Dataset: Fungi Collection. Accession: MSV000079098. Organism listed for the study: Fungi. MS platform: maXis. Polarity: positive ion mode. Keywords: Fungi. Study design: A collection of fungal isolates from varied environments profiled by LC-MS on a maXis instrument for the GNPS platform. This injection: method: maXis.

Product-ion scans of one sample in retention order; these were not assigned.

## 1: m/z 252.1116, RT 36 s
97.991:21 107.001:22 116.005:42 125.011:19 129.073:18 136.061:100 137.001:50 137.061:23 137.997:15 146.006:74 146.096:38 176.007:40 192.100:40 193.098:13 206.120:56 207.056:14 207.124:15 252.116:21

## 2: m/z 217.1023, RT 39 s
97.995:25 98.993:7 107.000:32 107.997:8 108.994:5 116.005:42 117.002:5 125.012:6 137.001:92 137.998:25 138.997:5 140.010:12 146.007:100 147.006:17 148.002:5 176.009:29 177.007:7 217.101:8

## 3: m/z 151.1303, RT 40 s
90.985:6 108.012:6 108.079:4 109.009:5 116.007:10 120.083:20 121.076:5 122.091:6 123.000:10 124.040:7 128.998:5 134.095:56 135.105:100 136.106:15 138.016:9 139.009:5 139.065:5 151.130:22

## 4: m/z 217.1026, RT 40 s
97.995:17 98.990:5 99.991:7 107.000:41 107.998:6 108.998:5 116.006:58 117.004:9 137.002:64 138.000:17 138.996:9 140.011:11 146.007:100 147.005:28 148.001:5 176.008:22 177.008:8 217.103:7

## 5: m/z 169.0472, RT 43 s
90.005:14 91.007:7 98.040:7 99.012:29 100.007:11 108.017:48 109.016:19 110.013:7 122.004:7 129.013:59 130.008:13 131.008:11 134.941:6 138.018:100 139.015:25 140.014:15 141.056:9 151.993:8

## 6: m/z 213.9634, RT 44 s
97.995:22 107.000:29 107.999:6 116.005:56 117.002:7 125.010:10 137.000:93 138.001:16 138.992:5 146.007:100 147.004:8 176.007:31 177.003:7

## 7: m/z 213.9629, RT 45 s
97.995:19 98.992:3 99.990:4 107.000:43 116.005:41 117.002:5 125.010:11 137.001:66 137.996:9 146.007:100 147.003:9 176.009:24 177.006:5

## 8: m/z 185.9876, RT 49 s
105.981:15 114.984:44 116.909:25 123.988:52 124.988:27 134.919:59 136.917:16 137.974:14 144.986:100 145.984:53 146.984:17 150.951:14 152.935:14 154.993:30 155.996:14 167.946:16 168.948:21 170.947:16

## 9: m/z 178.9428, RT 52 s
97.994:21 98.993:16 99.988:13 101.003:100 103.004:16 106.999:27 107.996:22 110.008:21 111.011:18 116.005:28 117.002:33 132.998:15 136.999:23 137.999:23 140.009:76 141.004:19 147.003:50 148.004:22

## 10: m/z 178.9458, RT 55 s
97.995:20 98.992:15 99.984:13 101.004:100 106.998:28 107.996:30 110.999:22 116.005:25 117.004:28 132.996:31 137.001:26 137.997:24 138.999:27 140.007:97 141.007:17 146.007:15 147.003:40 148.002:18

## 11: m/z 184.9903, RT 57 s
105.979:20 106.980:14 114.987:35 115.987:11 116.912:15 123.991:26 124.987:11 134.918:29 136.922:11 144.984:100 145.985:17 147.981:11 152.937:13 154.993:12 155.952:13 155.993:16 167.944:17 168.958:19

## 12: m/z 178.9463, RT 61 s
98.993:24 99.990:12 101.003:100 102.003:24 106.998:25 107.996:20 110.009:22 116.007:25 117.004:26 118.001:22 119.011:13 126.009:19 137.999:17 139.000:11 140.010:65 141.000:11 147.001:15 148.002:16

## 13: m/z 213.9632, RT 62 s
97.993:17 106.999:30 107.997:4 108.997:4 116.004:68 125.012:6 137.002:100 137.999:10 146.007:96 146.050:3 147.000:18 155.014:3 176.006:18 177.006:8

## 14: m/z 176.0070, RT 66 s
89.981:4 90.980:5 97.995:30 98.991:5 99.990:6 100.999:4 106.937:3 107.000:85 107.993:10 116.005:85 117.001:10 117.997:4 125.008:12 137.000:61 137.999:12 138.996:4 146.005:100 147.004:17

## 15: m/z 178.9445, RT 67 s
98.990:21 101.002:100 107.000:21 107.996:36 110.010:13 116.003:37 117.003:23 118.001:26 119.011:14 133.002:13 136.998:23 138.004:36 138.997:13 140.009:87 141.005:26 146.004:16 147.004:32 148.000:13

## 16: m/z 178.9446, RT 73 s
97.997:8 98.992:17 99.990:12 101.004:100 106.999:16 107.998:23 108.999:20 110.004:14 116.004:17 117.002:21 125.016:10 126.004:12 137.999:27 138.996:13 140.011:36 141.004:11 147.007:23 148.003:17

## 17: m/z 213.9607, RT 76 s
97.994:27 106.999:40 107.994:5 108.993:5 116.004:41 117.006:5 125.008:11 126.003:6 137.000:83 137.088:4 137.998:19 146.006:100 147.004:15 176.004:21 177.003:4

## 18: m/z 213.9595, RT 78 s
89.983:4 97.991:12 98.990:4 99.980:6 106.999:24 107.999:7 108.995:6 116.004:33 117.006:5 125.008:13 137.000:100 137.040:4 137.998:14 146.006:77 147.002:20 155.007:6 176.007:28 177.004:5

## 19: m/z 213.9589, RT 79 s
90.988:7 97.993:11 98.979:4 98.996:6 107.000:31 107.996:5 108.990:9 116.005:50 116.996:6 118.000:6 125.007:9 137.000:96 137.996:11 138.900:4 146.006:100 147.004:18 176.005:20 177.008:8

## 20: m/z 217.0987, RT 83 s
97.995:16 99.981:8 106.999:27 107.997:10 108.997:8 116.005:45 117.001:15 125.008:8 125.969:7 137.000:56 137.996:22 138.993:8 146.005:100 147.004:26 148.005:17 176.003:21 177.001:6 177.990:8

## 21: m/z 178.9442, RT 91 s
97.993:24 98.994:12 99.991:8 101.003:100 106.998:28 108.000:22 108.994:13 110.009:11 116.003:18 117.004:17 118.001:12 137.999:42 138.994:23 139.017:8 140.009:54 146.007:12 147.003:44 150.000:10

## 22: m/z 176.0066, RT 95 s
90.989:3 97.995:43 98.993:10 101.004:10 106.999:88 107.996:8 108.993:5 116.005:100 117.002:9 119.924:3 125.011:20 137.000:31 137.998:11 138.995:5 140.005:5 146.006:81 147.000:15 147.998:5

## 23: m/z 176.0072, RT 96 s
90.983:5 97.994:39 98.979:5 98.995:8 99.990:5 101.003:6 106.999:52 107.998:24 108.999:8 116.005:100 117.002:12 125.010:21 126.009:5 137.000:54 137.998:11 140.003:5 146.006:46 147.003:5

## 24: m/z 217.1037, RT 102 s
90.982:7 97.995:11 98.989:6 99.992:7 107.000:31 107.997:7 108.994:7 116.005:21 117.002:11 125.010:11 136.999:47 137.997:34 138.983:7 139.003:11 146.005:100 147.004:17 176.006:20 177.002:7

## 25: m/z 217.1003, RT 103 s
97.992:15 98.994:7 107.000:34 108.996:25 116.004:53 117.005:9 125.009:16 137.001:91 137.998:18 139.004:9 140.008:10 146.006:100 147.005:35 148.005:10 176.008:30 177.007:11 177.997:15 217.103:23

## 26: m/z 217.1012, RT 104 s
90.977:14 97.995:19 99.993:9 106.997:35 107.995:9 116.004:49 117.006:15 125.009:10 137.000:91 137.999:21 138.997:14 140.008:10 146.006:100 147.003:30 148.003:10 168.946:9 176.008:19 177.002:13

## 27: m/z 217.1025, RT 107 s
90.985:8 97.991:17 106.997:37 107.994:8 116.005:50 117.004:13 118.006:9 125.010:17 136.999:61 137.998:18 140.009:18 140.983:8 146.007:100 147.004:45 148.004:19 158.944:9 176.003:18 177.006:13

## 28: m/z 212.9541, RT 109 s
97.996:17 99.992:5 106.999:33 108.999:8 116.005:41 116.997:4 125.008:10 137.000:64 138.003:5 145.965:4 146.007:100 147.009:8 176.008:32

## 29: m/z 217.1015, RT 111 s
97.996:19 99.991:14 101.003:9 106.999:32 108.994:5 116.005:44 117.003:13 125.011:8 137.001:55 137.995:17 138.997:15 140.005:7 140.997:7 146.007:100 147.005:19 158.950:9 176.008:17 177.013:12

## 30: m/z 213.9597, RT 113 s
89.977:4 90.988:4 97.992:9 99.994:4 106.999:31 108.003:6 116.004:37 117.003:5 125.006:10 137.001:100 137.158:3 137.997:7 139.044:3 146.005:90 147.000:19 155.012:5 176.004:31 177.003:10
